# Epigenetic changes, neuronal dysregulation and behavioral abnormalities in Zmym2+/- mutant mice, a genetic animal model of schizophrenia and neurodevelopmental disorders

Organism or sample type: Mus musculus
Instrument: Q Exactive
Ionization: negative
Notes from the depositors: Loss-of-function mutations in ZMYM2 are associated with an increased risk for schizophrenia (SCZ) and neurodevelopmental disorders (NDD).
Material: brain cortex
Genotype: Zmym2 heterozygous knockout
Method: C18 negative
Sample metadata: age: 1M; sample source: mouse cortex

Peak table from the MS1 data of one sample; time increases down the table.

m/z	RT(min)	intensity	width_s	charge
146.962	5.49	3.5e5	3	-
122.976	5.51	8.1e5	3	-
98.956	5.51	7.9e5	4	-
146.962	5.53	3.4e5	1	-
98.956	5.57	7.8e5	3	-
140.986	5.57	7.2e5	5	-
103.920	5.57	4.8e5	6	-
146.962	5.57	4.0e5	2	-
88.988	5.58	1.1e6	10	-
146.962	5.59	3.4e5	1	-
122.976	5.61	7.9e5	2	-
112.986	5.65	1.2e6	18	-
122.976	5.66	9.0e5	5	-
140.986	5.66	7.8e5	12	-
109.004	5.66	5.9e5	33	-
103.920	5.66	5.6e5	3	-
146.962	5.66	4.7e5	4	-
157.970	5.66	3.5e5	601	-
347.011	5.66	2.9e5	8	-
112.986	5.68	1.1e6	3	-
117.929	5.68	6.0e5	36	-
146.962	5.69	4.2e5	1	-
103.920	5.70	4.5e5	2	-
122.976	5.73	7.5e5	1	-
146.962	5.73	3.7e5	3	-
112.986	5.73	1.0e6	2	-
103.920	5.75	4.8e5	3	-
112.986	5.76	1.2e6	1	-
109.004	5.77	5.6e5	8	1
117.019	5.77	4.1e5	160	-
146.962	5.77	3.4e5	3	-
122.976	5.77	8.6e5	8	-
88.988	5.78	9.9e5	4	-
103.920	5.78	4.8e5	2	-
138.970	5.78	3.8e5	5	-
122.976	5.81	7.4e5	3	1
98.956	5.81	7.9e5	3	-
117.929	5.82	5.9e5	4	-
112.986	5.83	1.1e6	7	1
87.925	5.83	5.6e5	19	-
